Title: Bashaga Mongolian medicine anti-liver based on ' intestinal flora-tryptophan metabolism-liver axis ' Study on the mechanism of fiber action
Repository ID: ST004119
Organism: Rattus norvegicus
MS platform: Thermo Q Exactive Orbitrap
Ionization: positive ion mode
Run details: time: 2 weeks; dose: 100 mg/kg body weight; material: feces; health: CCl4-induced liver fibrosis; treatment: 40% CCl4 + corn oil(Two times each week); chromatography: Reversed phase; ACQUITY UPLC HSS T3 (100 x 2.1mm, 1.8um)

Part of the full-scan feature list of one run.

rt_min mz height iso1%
3.33 278.1964 5.7e6 12
3.33 432.2806 4.6e6 22
3.33 245.1862 3.4e6 14
3.33 402.2336 2.9e6 -
3.36 208.0606 7.0e7 11
3.36 162.0551 4.1e7 9
3.36 122.0968 2.1e7 9
3.36 172.5202 6.4e6 11
3.36 476.3067 4.7e6 -
3.36 446.2599 2.9e6 -
3.36 461.2283 2.8e6 33
3.40 190.0500 3.8e6 12
3.40 439.1864 3.5e6 27
3.40 303.0063 3.3e6 -
3.40 231.1129 2.7e6 15
3.43 130.1593 2.9e8 9
3.43 269.1748 5.5e6 17
3.43 520.3330 3.8e6 23
3.43 564.3589 3.7e6 -
3.43 490.2859 2.9e6 -
3.50 113.9641 2.0e7 -
3.50 365.2325 8.5e6 23
3.50 179.0704 6.1e6 -
3.50 235.1693 5.5e6 15
3.50 227.1279 5.2e6 -
3.50 326.1050 5.0e6 -
3.50 340.0843 4.5e6 -
3.50 306.1911 4.4e6 -
3.50 195.1382 4.0e6 -
3.50 336.2381 3.9e6 -
3.50 191.1068 3.6e6 -
3.50 209.1174 3.1e6 11
3.54 135.1170 7.2e6 11
3.54 163.1119 3.7e6 -
3.54 468.3072 3.2e6 25
3.61 192.0656 4.2e6 10
3.65 193.1225 3.5e6 12
3.65 211.1330 3.4e6 -
3.68 593.3334 6.0e6 40
3.68 364.2329 4.4e6 -
3.68 651.3022 3.2e6 37
3.68 394.2800 2.7e6 -
3.72 595.3488 9.3e7 37
3.72 452.3114 4.5e6 23
3.72 219.0653 3.5e6 -
3.75 164.0707 3.6e7 9
3.75 180.1020 5.6e6 12
3.75 281.1173 4.1e6 -
3.79 146.0602 9.7e6 10
3.79 397.3062 4.8e6 23
3.83 305.1859 6.9e6 -
3.83 295.0965 4.6e6 21
3.83 172.2060 3.7e6 -
3.83 313.1070 3.7e6 19
3.86 381.3109 3.1e7 23
3.86 179.0703 5.2e6 -
3.86 393.2747 3.5e6 -
3.86 422.2750 3.3e6 22
3.90 373.1280 3.7e7 22
3.90 355.1175 7.7e6 21
3.90 391.1386 5.6e6 20
3.90 413.1206 5.0e6 21
3.90 137.0598 4.4e6 10
3.90 233.1536 3.4e6 18
3.90 417.3321 3.0e6 25
3.90 327.1590 2.7e6 22
3.90 244.2271 2.7e6 -
3.93 408.1651 2.0e7 22
3.93 401.3373 7.7e6 22
3.93 377.2798 5.2e6 25
3.93 421.1492 3.4e6 21
3.93 349.2374 3.1e6 -
3.93 443.1312 2.8e6 -
3.93 321.1808 2.7e6 -
4.04 395.2904 3.9e7 21
4.04 399.3218 8.4e6 23
4.04 345.1697 7.3e6 20
4.04 222.1125 5.5e6 10
4.04 163.0754 3.3e6 -
4.04 602.2229 3.0e6 30
4.08 148.0757 1.5e7 9
4.11 167.0703 6.4e6 10
4.11 375.3216 3.5e6 24
4.11 193.0860 2.8e6 14
4.11 252.1229 2.8e6 -
4.15 379.2952 1.1e8 22
4.15 383.3264 2.3e7 24
4.15 327.2316 6.9e6 24
4.15 345.2422 6.8e6 23
4.15 365.3161 6.0e6 23
4.15 361.2846 4.1e6 31
4.18 285.0756 6.0e6 21
4.18 359.3265 4.9e6 23
4.18 609.3275 2.6e6 45
4.22 200.2264 8.2e6 12
4.22 200.2498 3.4e6 -
4.22 287.0911 3.3e6 -
4.22 351.2528 2.8e6 -
4.22 617.2486 2.7e6 44
4.25 200.2372 1.3e9 14
